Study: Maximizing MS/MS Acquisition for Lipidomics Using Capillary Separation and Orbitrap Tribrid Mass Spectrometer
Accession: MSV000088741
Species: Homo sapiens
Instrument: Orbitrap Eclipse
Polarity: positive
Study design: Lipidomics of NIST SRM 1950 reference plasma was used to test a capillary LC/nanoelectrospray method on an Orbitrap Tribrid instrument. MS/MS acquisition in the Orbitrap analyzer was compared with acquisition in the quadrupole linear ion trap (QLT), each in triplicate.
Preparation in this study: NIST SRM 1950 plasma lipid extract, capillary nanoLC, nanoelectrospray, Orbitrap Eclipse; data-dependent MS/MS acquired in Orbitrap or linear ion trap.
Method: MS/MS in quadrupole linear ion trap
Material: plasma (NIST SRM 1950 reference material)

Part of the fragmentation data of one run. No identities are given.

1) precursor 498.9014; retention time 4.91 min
peak(80.9730, 75)
peak(90.8910, 245)
peak(123.1270, 265)
peak(158.9140, 559)
peak(202.0911, 128)
peak(216.0630, 785)
peak(226.8591, 999)
peak(227.1900, 126)
peak(237.0060, 78)
peak(284.7610, 105)
peak(291.0100, 96)
peak(301.0331, 208)
peak(305.0521, 156)
peak(319.7561, 103)
peak(344.6740, 76)
peak(348.3200, 101)
peak(362.9960, 232)
peak(372.7670, 134)
peak(380.9460, 81)
peak(384.9120, 158)
peak(391.6511, 506)
peak(392.0020, 74)
peak(402.9391, 90)
peak(404.8300, 162)
peak(431.1420, 313)
peak(442.0050, 122)
peak(470.7581, 151)
peak(480.9021, 108)

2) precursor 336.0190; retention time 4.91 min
peak(80.8690, 190)
peak(84.0950, 56)
peak(84.9270, 92)
peak(99.0900, 142)
peak(101.9821, 255)
peak(122.9531, 114)
peak(142.1121, 78)
peak(143.1721, 68)
peak(163.9821, 221)
peak(166.0291, 88)
peak(173.1361, 68)
peak(186.8590, 79)
peak(200.0461, 54)
peak(202.1491, 72)
peak(210.9230, 68)
peak(212.8971, 999)
peak(224.0400, 88)
peak(226.1310, 72)
peak(228.0000, 69)
peak(231.1650, 177)
peak(235.0420, 72)
peak(244.1200, 255)
peak(244.9151, 74)
peak(245.9861, 94)
peak(250.1870, 59)
peak(267.7560, 187)
peak(307.0921, 53)
peak(312.6620, 75)

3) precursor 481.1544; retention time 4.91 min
peak(90.9750, 194)
peak(147.0520, 191)
peak(158.9650, 217)
peak(183.0161, 246)
peak(219.0120, 173)
peak(223.9230, 222)
peak(225.0080, 179)
peak(249.0870, 174)
peak(276.7701, 383)
peak(278.9900, 194)
peak(286.7510, 241)
peak(288.9410, 206)
peak(298.9710, 402)
peak(301.0620, 568)
peak(317.8460, 213)
peak(323.8841, 236)
peak(344.7390, 188)
peak(345.0620, 254)
peak(354.7521, 305)
peak(359.0390, 339)
peak(362.9001, 185)
peak(363.4111, 337)
peak(372.6731, 414)
peak(407.3810, 250)
peak(412.8270, 441)
peak(413.2901, 999)
peak(431.1131, 337)
peak(440.9190, 211)

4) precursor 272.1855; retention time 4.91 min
peak(56.9870, 66)
peak(58.0160, 161)
peak(69.0290, 35)
peak(71.0100, 48)
peak(81.0291, 86)
peak(84.1100, 37)
peak(84.8930, 33)
peak(87.9660, 39)
peak(99.0480, 42)
peak(102.1151, 43)
peak(123.1331, 98)
peak(129.9830, 36)
peak(141.9911, 64)
peak(142.8911, 45)
peak(164.0491, 999)
peak(172.0890, 40)
peak(202.1480, 39)
peak(213.0510, 59)
peak(216.2020, 47)
peak(226.0281, 45)
peak(229.8290, 45)
peak(243.7381, 33)
peak(254.0200, 54)

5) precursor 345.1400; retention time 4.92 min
peak(102.1161, 43)
peak(204.0240, 282)
peak(222.0491, 999)

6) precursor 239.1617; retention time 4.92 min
peak(56.9131, 124)
peak(58.9660, 58)
peak(69.0500, 80)
peak(70.9991, 90)
peak(73.0900, 545)
peak(85.0081, 77)
peak(89.0731, 253)
peak(91.0230, 618)
peak(93.0140, 64)
peak(95.0270, 74)
peak(104.9680, 210)
peak(109.1070, 89)
peak(119.0681, 51)
peak(123.0280, 114)
peak(133.0450, 109)
peak(142.8661, 51)
peak(149.0100, 44)
peak(156.9751, 47)
peak(162.9900, 123)
peak(169.0971, 54)
peak(178.9751, 77)
peak(192.9811, 78)
peak(197.1310, 116)
peak(198.1531, 49)
peak(202.9250, 57)
peak(210.8641, 69)
peak(221.0610, 999)
peak(223.0611, 46)

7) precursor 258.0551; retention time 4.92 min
peak(56.9400, 52)
peak(57.9791, 571)
peak(66.9361, 65)
peak(81.0150, 127)
peak(83.0521, 52)
peak(84.0221, 60)
peak(84.9400, 66)
peak(100.0090, 44)
peak(101.0240, 49)
peak(107.0280, 36)
peak(118.1121, 80)
peak(124.9561, 42)
peak(158.1080, 194)
peak(173.9900, 44)
peak(176.0211, 93)
peak(184.0920, 81)
peak(186.1710, 42)
peak(187.9710, 34)
peak(196.9691, 52)
peak(201.9861, 223)
peak(203.8651, 59)
peak(212.0551, 410)
peak(215.1501, 42)
peak(217.1201, 33)
peak(229.2691, 56)
peak(230.0090, 999)
peak(240.0840, 66)
peak(248.1341, 35)

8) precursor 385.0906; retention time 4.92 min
peak(61.9610, 76)
peak(73.0541, 89)
peak(81.1080, 100)
peak(84.0321, 81)
peak(85.0420, 45)
peak(91.0620, 107)
peak(99.0471, 117)
peak(102.0900, 999)
peak(123.0950, 290)
peak(128.0480, 53)
peak(149.0040, 125)
peak(166.9760, 107)
peak(184.1071, 252)
peak(193.0890, 129)
peak(202.1360, 251)
peak(221.0681, 262)
peak(225.0730, 652)
peak(226.9870, 120)
peak(239.0590, 279)
peak(284.1520, 122)
peak(285.2061, 104)
peak(295.1300, 98)
peak(299.0680, 168)
peak(302.1851, 69)
peak(314.7660, 65)
peak(324.2661, 50)
peak(334.7680, 432)
peak(335.3100, 180)

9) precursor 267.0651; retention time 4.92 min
peak(54.9701, 77)
peak(56.9390, 125)
peak(81.1150, 90)
peak(84.8931, 999)
peak(95.1060, 153)
peak(97.0260, 100)
peak(99.0520, 239)
peak(102.8720, 134)
peak(105.1261, 104)
peak(107.0340, 55)
peak(109.0340, 71)
peak(113.0280, 57)
peak(119.0450, 89)
peak(123.1040, 75)
peak(143.0591, 65)
peak(147.1470, 64)
peak(149.0070, 120)
peak(161.0541, 80)
peak(183.1290, 94)
peak(210.9940, 52)
peak(212.8301, 49)
peak(220.9010, 74)
peak(226.0750, 449)
peak(231.0601, 124)
peak(238.9140, 52)
peak(243.9720, 785)
peak(249.1651, 158)
peak(262.0370, 70)

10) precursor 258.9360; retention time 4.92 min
peak(54.9710, 128)
peak(57.0180, 115)
peak(58.0150, 133)
peak(80.9821, 91)
peak(85.0770, 89)
peak(85.9150, 193)
peak(99.0260, 210)
peak(100.9581, 152)
peak(111.0630, 185)
peak(127.8890, 90)
peak(129.0091, 280)
peak(130.0240, 120)
peak(130.9970, 111)
peak(140.9540, 156)
peak(142.0561, 190)
peak(156.9790, 107)
peak(158.8950, 796)
peak(167.0390, 382)
peak(182.8340, 142)
peak(184.8690, 144)
peak(185.2380, 175)
peak(186.9351, 91)
peak(189.0210, 128)
peak(199.1260, 94)
peak(202.9200, 92)
peak(212.9880, 500)
peak(214.9510, 999)
peak(231.0450, 361)

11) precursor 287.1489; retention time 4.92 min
peak(54.9500, 159)
peak(57.0090, 115)
peak(62.9460, 78)
peak(68.9970, 277)
peak(72.9771, 147)
peak(81.0341, 88)
peak(82.8660, 114)
peak(84.9630, 60)
peak(91.0080, 92)
peak(95.1120, 58)
peak(96.9790, 78)
peak(98.9800, 999)
peak(111.0980, 336)
peak(116.9660, 117)
peak(123.1550, 69)
peak(125.0670, 94)
peak(145.0291, 99)
peak(166.9580, 202)
peak(182.8880, 72)
peak(186.9200, 83)
peak(189.0131, 71)
peak(203.0941, 85)
peak(214.9680, 85)
peak(226.8500, 75)
peak(227.1710, 90)
peak(230.9260, 66)
peak(258.8451, 61)
peak(268.8570, 69)

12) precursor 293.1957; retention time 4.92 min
peak(73.0380, 211)
peak(90.9800, 285)
peak(102.1370, 42)
peak(123.0471, 46)
peak(158.9111, 32)
peak(202.1320, 38)
peak(225.1250, 999)
peak(226.9840, 159)
